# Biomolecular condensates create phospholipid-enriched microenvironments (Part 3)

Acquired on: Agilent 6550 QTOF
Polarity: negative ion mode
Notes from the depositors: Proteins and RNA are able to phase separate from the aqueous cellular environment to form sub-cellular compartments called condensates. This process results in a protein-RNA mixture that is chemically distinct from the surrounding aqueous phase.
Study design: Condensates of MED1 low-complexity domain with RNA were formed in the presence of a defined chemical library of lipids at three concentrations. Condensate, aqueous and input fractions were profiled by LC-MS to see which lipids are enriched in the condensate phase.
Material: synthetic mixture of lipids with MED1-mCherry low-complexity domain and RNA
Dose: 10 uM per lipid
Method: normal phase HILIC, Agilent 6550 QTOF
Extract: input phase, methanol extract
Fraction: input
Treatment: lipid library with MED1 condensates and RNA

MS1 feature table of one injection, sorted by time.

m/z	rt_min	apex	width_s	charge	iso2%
395.244	18.29	1.0e4	54	-	-
226.989	18.29	7.3e3	11	-	-
685.041	18.30	1.0e4	54	-	-
268.978	18.30	8.8e3	112	-	-
358.946	18.32	2.2e4	91	-	-
440.948	18.32	1.5e4	77	-	-
504.996	18.32	1.4e4	58	-	-
513.068	18.32	9.0e3	85	-	-
422.993	18.36	1.5e4	71	-	-
389.030	18.36	7.7e3	12	-	-
265.109	18.37	1.3e4	122	-	-
194.091	18.37	6.7e3	10	-	-
340.991	18.41	2.2e4	86	-	-
267.085	18.41	1.3e4	129	-	-
168.989	18.41	1.1e4	19	-	-
83.011	18.42	9.8e3	110	-	-
254.961	18.45	3.6e4	149	-	-
418.967	18.45	1.0e4	93	-	-
181.087	18.47	7.6e3	54	-	-
61.018	18.50	1.7e4	139	-	-
143.108	18.50	6.3e3	8	-	-
190.999	18.52	1.1e4	105	-	-
252.133	18.54	7.6e3	55	-	-
44.997	18.57	1.8e4	130	-	-
249.149	18.57	1.3e4	110	-	-
195.139	18.60	8.8e3	124	-	-
194.090	18.62	8.5e3	44	-	-
418.912	18.65	9.0e3	88	-	-
375.179	18.72	7.2e3	40	-	-
369.192	18.77	7.1e3	41	-	-
283.154	18.80	7.6e3	45	-	-
367.212	18.82	1.2e4	131	-	-
137.027	18.82	6.3e3	34	-	-
225.143	18.84	1.3e4	131	-	-
307.028	18.84	4.6e3	10	-	-
208.142	18.85	6.3e3	28	-	-
255.963	18.88	6.1e3	30	-	-
183.032	18.92	6.7e3	30	-	-
345.007	18.93	8.5e3	8	-	-
157.124	18.95	9.2e3	128	-	-
42.002	18.95	4.8e3	6	-	-
151.077	18.97	5.6e3	25	-	-
415.109	18.98	7.4e3	23	-	-
197.959	18.98	5.8e3	25	-	-
327.947	18.98	5.6e3	15	-	-
68.995	19.02	1.9e4	140	-	-
119.035	19.02	1.7e4	142	-	-
396.930	19.02	1.3e4	125	-	-
368.963	19.02	9.0e3	15	-	-
315.930	19.02	7.6e3	31	-	-
391.908	19.02	6.4e3	8	-	-
72.993	19.02	5.9e3	20	-	-
267.122	19.02	4.7e3	14	-	-
316.933	19.02	4.6e3	8	-	-
313.931	19.03	2.2e4	20	-	-
202.988	19.03	1.1e4	60	-	-
142.996	19.03	6.7e3	15	-	-
129.092	19.03	6.1e3	25	-	-
115.077	19.03	5.8e3	26	-	-
251.094	19.05	2.5e4	52	-	-
354.945	19.05	1.4e4	20	-	-
294.980	19.05	6.8e3	35	-	-
326.993	19.05	6.2e3	7	-	-
373.062	19.05	5.6e3	18	-	-
124.012	19.05	4.5e3	17	-	-
246.994	19.07	2.4e4	139	-	-
269.139	19.07	2.0e4	144	-	-
235.954	19.07	2.0e4	22	-	-
265.144	19.07	1.4e4	137	-	-
194.989	19.07	1.2e4	132	-	-
197.155	19.07	1.1e4	51	-	-
199.134	19.07	1.0e4	70	-	-
303.020	19.07	5.5e3	13	-	-
157.088	19.07	5.4e3	27	-	-
256.966	19.07	4.5e3	7	-	-
562.114	19.07	4.2e3	13	-	-
314.928	19.08	2.4e4	102	-	-
242.148	19.08	2.3e4	148	-	-
256.236	19.08	7.6e3	40	-	-
237.147	19.08	7.5e3	48	-	-
105.017	19.08	5.0e3	18	-	-
164.986	19.08	4.8e3	17	-	-
131.072	19.08	4.3e3	9	-	-
286.912	19.10	2.4e4	18	-	-
275.165	19.10	2.0e4	143	-	-
168.989	19.10	1.5e4	49	-	-
324.919	19.10	6.2e3	19	-	-
253.108	19.10	5.5e3	23	-	-
280.960	19.10	5.2e3	15	-	-
192.991	19.10	5.2e3	14	-	-
276.969	19.12	3.0e4	20	-	-
1034.991	19.12	2.7e4	160	1	-
234.923	19.12	2.1e4	58	-	-
227.202	19.12	1.5e4	136	-	-
129.056	19.12	1.4e4	49	-	-
561.113	19.12	1.4e4	20	-	-
260.956	19.12	1.3e4	75	-	-
110.994	19.12	1.3e4	69	-	-
137.992	19.12	1.3e4	133	-	-
288.909	19.12	1.1e4	18	-	-
130.945	19.12	1.1e4	50	-	-
215.005	19.12	8.1e3	46	-	-
437.023	19.12	6.4e3	20	-	-
235.133	19.12	6.2e3	21	-	-
182.980	19.12	5.7e3	13	-	-
364.891	19.12	5.6e3	13	-	-
254.910	19.12	5.3e3	22	-	-
263.165	19.12	4.9e3	19	-	-
157.001	19.13	1.8e4	145	-	-
244.984	19.13	1.6e4	141	-	-
481.156	19.13	1.3e4	23	-	-
498.153	19.13	1.1e4	21	1	-
545.117	19.13	6.1e3	15	-	-
227.040	19.13	5.8e3	22	-	-
250.148	19.13	5.7e3	24	-	-
199.009	19.13	4.7e3	10	-	-
234.978	19.13	4.7e3	8	-	-
376.986	19.13	4.6e3	15	-	-
337.235	19.13	4.4e3	10	-	-
467.141	19.15	3.3e4	22	1	-
131.035	19.15	3.0e4	105	-	-
359.046	19.15	2.4e4	25	1	16
370.868	19.15	2.0e4	43	-	-
211.134	19.15	1.9e4	145	-	-
144.993	19.15	1.4e4	40	-	-
199.170	19.15	1.2e4	131	-	-
156.946	19.15	8.4e3	44	-	-
118.993	19.15	8.1e3	44	-	-
258.990	19.15	7.4e3	15	-	-
75.009	19.15	7.0e3	16	-	-
132.924	19.15	6.7e3	21	-	-
154.063	19.15	6.3e3	15	-	-
302.992	19.15	5.7e3	12	-	-
42.002	19.15	5.3e3	8	-	-
213.113	19.15	4.9e3	15	-	-
543.101	19.15	4.5e3	7	-	-
162.983	19.17	1.5e4	132	-	-
109.997	19.17	1.3e4	63	-	-
294.890	19.17	9.5e3	28	-	-
327.181	19.17	9.1e3	20	-	-
120.960	19.17	7.5e3	39	-	-
239.092	19.17	7.1e3	6	-	-
233.979	19.17	6.8e3	24	-	-
211.974	19.17	6.5e3	22	-	-
209.935	19.17	6.1e3	13	-	-
179.071	19.17	6.0e3	20	-	-
281.173	19.17	4.9e3	14	-	-
183.004	19.17	4.8e3	6	-	-
281.138	19.17	4.6e3	14	-	-
272.994	19.17	4.4e3	5	-	-
188.973	19.18	3.8e4	92	-	-
168.964	19.18	3.7e4	168	-	-
497.151	19.18	3.5e4	26	-	-
210.932	19.18	2.6e4	19	-	-
281.103	19.18	1.9e4	144	-	-
90.986	19.18	1.7e4	136	-	-
95.980	19.18	1.5e4	66	-	-
241.217	19.18	1.2e4	133	-	-
227.129	19.18	1.1e4	130	-	-
155.948	19.18	1.1e4	46	-	-
235.005	19.18	7.2e3	24	-	-
100.934	19.18	7.1e3	24	-	-
139.996	19.18	6.6e3	15	-	-
255.124	19.18	5.4e3	17	-	-
169.964	19.18	5.3e3	19	-	-
493.078	19.18	5.2e3	10	-	-
229.083	19.18	4.0e3	5	-	-
237.113	19.20	2.5e4	46	-	-
153.056	19.20	1.6e4	37	-	-
73.029	19.20	1.5e4	27	-	-
42.999	19.20	1.5e4	75	-	-
277.145	19.20	9.2e3	36	-	-
265.180	19.20	8.2e3	56	-	-
306.908	19.20	7.7e3	21	-	-
143.072	19.20	7.6e3	32	-	-
326.030	19.20	7.3e3	14	-	-
143.108	19.20	7.0e3	37	-	-
34.968	19.20	6.8e3	17	-	-
297.170	19.20	6.3e3	29	-	-
269.102	19.20	5.9e3	16	-	-
469.138	19.20	5.9e3	13	-	-
238.979	19.20	5.0e3	6	-	-
178.997	19.20	4.8e3	5	-	-
252.996	19.20	4.7e3	7	-	-
116.929	19.21	2.0e4	27	-	-
325.168	19.21	1.6e4	29	-	-
167.020	19.21	1.1e4	53	-	-
199.098	19.21	1.1e4	54	-	-
130.995	19.21	7.4e3	32	-	-
351.220	19.21	6.7e3	27	-	-
209.155	19.21	6.2e3	20	-	-
347.066	19.21	5.7e3	11	-	-
341.096	19.21	4.5e3	6	-	-
227.164	19.21	4.4e3	5	-	-
276.168	19.21	4.1e3	8	-	-
227.092	19.23	1.4e4	23	-	-
220.991	19.23	1.4e4	105	-	-
295.156	19.23	1.2e4	39	-	-
186.086	19.23	1.1e4	20	-	-
455.002	19.23	6.8e3	11	-	-
249.185	19.23	6.3e3	22	-	-
234.006	19.23	6.1e3	10	-	-
363.933	19.23	3.9e3	4	-	-
324.190	19.25	1.6e4	55	-	-
161.021	19.25	8.0e3	13	-	-
308.193	19.25	8.0e3	31	-	-
281.070	19.25	7.3e3	23	-	-
379.252	19.25	6.4e3	15	-	-
283.118	19.25	6.1e3	19	-	-
185.155	19.25	5.5e3	25	-	-
294.179	19.27	3.7e4	117	-	-
127.077	19.27	3.4e4	48	-	-
255.161	19.27	1.1e4	65	-	-
311.902	19.27	8.6e3	25	-	-
197.081	19.27	7.4e3	32	-	-
247.171	19.28	1.1e4	58	-	-
174.041	19.28	9.6e3	14	-	-
129.020	19.28	7.6e3	25	-	-
236.106	19.28	6.3e3	14	-	-
302.931	19.28	6.2e3	17	-	-
307.191	19.30	2.7e4	91	-	-
136.992	19.30	1.6e4	142	-	-
170.082	19.30	1.2e4	16	-	-
414.885	19.30	6.8e3	28	-	-
468.014	19.31	1.2e4	20	-	-
272.088	19.31	1.1e4	17	-	-
389.164	19.31	8.7e3	16	-	-
311.177	19.33	1.6e4	28	-	-
279.196	19.33	1.2e4	37	-	-
247.941	19.33	1.1e4	45	-	-
340.001	19.35	3.0e4	47	-	-
293.891	19.35	1.1e4	27	-	-
290.950	19.35	9.6e3	20	-	-
396.870	19.35	9.5e3	21	-	-
314.068	19.36	3.2e4	196	-	-
453.998	19.36	2.7e4	49	-	-
419.174	19.38	1.7e4	33	-	-
304.115	19.43	1.4e4	20	-	-
346.000	19.45	1.5e4	19	-	-
307.154	19.46	1.6e4	36	-	-
261.073	19.60	2.1e4	35	-	-
308.107	19.66	1.9e4	30	-	-
145.540	19.68	3.4e4	133	-	-
307.191	19.93	2.4e4	30	-	-
320.118	19.93	2.0e4	5	-	-
233.925	19.94	2.1e4	69	-	-
288.950	20.09	2.6e4	115	-	-
156.003	20.11	2.6e4	479	-	-
131.035	20.16	2.3e4	21	-	-
369.060	20.26	2.8e4	118	-	-
307.192	20.34	2.4e4	5	-	-
289.268	20.46	3.6e4	21	-	-
453.998	20.57	2.4e4	9	-	-
131.035	20.57	2.3e4	21	-	-
234.923	20.61	2.1e4	6	-	-
351.050	20.62	3.1e4	157	-	-
289.276	20.64	3.6e4	26	-	-
307.192	20.67	2.2e4	13	-	-
289.270	20.70	3.6e4	15	-	-
473.034	20.77	2.2e4	9	-	-
131.035	21.00	2.0e4	13	-	-
356.007	21.20	2.3e4	83	-	-
308.106	21.35	2.0e4	6	-	-
473.034	21.53	2.1e4	10	-	-
288.950	21.83	1.9e4	11	-	-
187.974	21.98	1.7e4	7	-	-
345.999	22.14	3.6e4	187	-	-
157.001	22.23	1.7e4	55	-	-
187.974	22.34	1.8e4	68	-	-
303.185	22.34	1.5e4	16	-	-
211.134	22.38	1.5e4	15	-	-
136.992	22.39	1.6e4	41	-	-
275.165	22.44	1.5e4	42	-	-
289.951	22.51	1.4e4	24	-	-
188.972	22.59	1.5e4	34	-	-
306.961	22.66	1.3e4	18	-	-
293.891	22.69	2.0e4	75	-	-
137.992	22.69	1.4e4	29	-	-
127.076	22.71	1.3e4	11	-	-
211.134	22.72	1.4e4	20	-	-
285.984	22.74	1.8e4	6	-	-
168.966	22.74	1.5e4	39	-	-
198.955	22.77	3.1e4	375	-	-
419.174	22.79	1.6e4	44	-	-
294.890	22.79	1.6e4	47	-	-
271.940	22.82	3.4e4	193	-	-
396.866	22.84	2.5e4	121	-	-
455.889	22.84	1.2e4	17	-	-
647.825	22.85	1.5e4	27	-	-
278.929	22.85	1.5e4	21	-	-
482.886	22.87	3.2e4	122	-	-
285.989	22.87	1.8e4	8	-	-
408.937	22.89	3.4e4	132	-	-
497.898	22.89	3.3e4	107	-	-
692.828	22.89	3.2e4	106	-	-
563.857	22.89	1.6e4	33	-	-
362.895	22.90	3.2e4	118	-	-
453.998	22.90	3.0e4	159	-	-
312.902	22.90	1.6e4	33	-	-
544.847	22.92	3.9e4	142	1	-
442.871	22.92	2.5e4	92	-	-
330.919	22.92	2.2e4	89	-	-
303.929	22.92	1.9e4	67	-	-
247.940	22.92	1.8e4	62	-	-
233.925	22.94	3.6e4	217	-	-
454.888	22.94	3.5e4	136	-	-
234.923	22.94	3.4e4	170	-	-
273.937	22.94	2.9e4	157	-	-
274.934	22.94	2.6e4	123	-	-
561.860	22.94	2.5e4	83	-	-
260.956	22.94	2.2e4	92	-	-
453.892	22.94	1.8e4	52	-	-
248.938	22.94	1.6e4	43	-	-
378.943	22.94	1.5e4	29	-	-
286.954	22.95	3.7e4	228	-	-
665.834	22.95	1.9e4	56	-	-
361.898	22.95	1.6e4	40	-	-
601.871	22.95	1.6e4	35	-	-
290.948	22.97	3.4e4	212	-	-
543.850	22.97	2.5e4	89	-	-
378.913	22.97	2.4e4	78	-	-
315.948	22.97	2.2e4	129	-	-
363.933	22.97	2.1e4	79	-	-
796.802	22.97	1.6e4	29	-	-
366.927	22.97	1.5e4	27	-	-
586.859	22.99	2.4e4	69	-	-
275.935	22.99	1.6e4	44	-	-
666.831	23.00	2.2e4	67	-	-
648.822	23.00	1.6e4	47	-	-
795.804	23.00	1.5e4	33	-	-
602.869	23.02	2.1e4	52	-	-
487.877	23.02	1.5e4	30	-	-
562.857	23.04	3.5e4	132	-	-
691.830	23.04	2.8e4	94	-	-
396.919	23.04	2.8e4	95	-	-
693.828	23.04	1.8e4	41	-	-
253.144	23.04	1.5e4	35	-	-
303.183	23.05	1.9e4	11	-	-
424.912	23.05	1.9e4	49	-	-
407.940	23.07	1.5e4	30	-	-
320.118	23.10	2.8e4	152	-	-
365.930	23.12	2.2e4	82	-	-
121.031	23.12	1.8e4	58	-	-
301.932	23.14	2.9e4	146	-	-
285.985	23.14	2.3e4	9	-	-
212.971	23.23	3.2e4	391	-	-
303.187	23.27	2.3e4	5	-	-
285.987	23.30	2.1e4	118	-	-
313.055	23.35	1.8e4	17	-	-
127.077	23.37	1.7e4	10	-	-
121.031	23.48	1.7e4	12	-	-
76.970	23.50	1.7e4	9	-	-
303.189	23.52	2.5e4	18	-	-
303.197	23.68	2.5e4	10	-	-
233.080	23.70	3.1e4	167	-	-
261.109	23.80	2.9e4	166	-	-
303.189	23.86	2.5e4	21	-	-
123.012	23.98	1.9e4	91	-	-
253.145	24.08	1.6e4	10	-	-
145.039	24.13	2.3e4	84	-	-
76.970	24.13	1.6e4	47	-	-
289.263	24.28	1.4e4	6	-	-
387.025	24.29	1.3e4	27	-	-
349.063	24.39	1.2e4	14	-	-
262.069	24.41	2.1e4	108	-	-
289.263	24.46	1.5e4	9	-	-
373.008	24.49	1.4e4	91	-	-
137.992	24.54	1.6e4	104	-	-
120.977	24.62	1.3e4	7	-	-
405.024	24.62	1.2e4	6	-	-
289.261	24.77	1.6e4	7	-	-
247.094	24.86	3.5e4	100	-	-
294.091	24.89	2.2e4	89	-	-
289.265	24.92	1.5e4	5	-	-
120.977	25.00	1.4e4	9	-	-
289.257	25.07	1.4e4	6	-	-
152.007	25.09	1.9e4	107	-	-
226.991	25.12	1.3e4	76	-	-
120.977	25.12	1.2e4	38	-	-
167.019	25.22	1.5e4	62	-	-
76.970	25.22	1.0e4	25	-	-
134.993	25.30	9.9e3	31	-	-
256.978	25.39	1.2e4	33	-	-
357.028	25.42	1.2e4	36	-	-
193.016	25.43	1.2e4	5	-	-
61.017	25.48	1.3e4	113	-	-
261.108	25.48	7.6e3	17	-	-
178.004	25.50	1.6e4	47	-	-
145.039	25.52	1.1e4	19	-	-
335.047	25.57	2.5e4	102	-	-
349.063	25.57	1.8e4	69	-	-
285.986	25.58	5.8e3	16	-	-
192.019	25.60	8.2e3	9	-	-
663.134	25.62	7.6e3	17	-	-
641.153	25.63	8.4e3	25	-	-
192.027	25.63	7.1e3	7	-	-
254.995	25.65	6.9e3	22	-	-
166.982	25.65	6.7e3	22	-	-
685.117	25.65	6.2e3	8	-	-
449.166	25.65	6.0e3	20	-	-
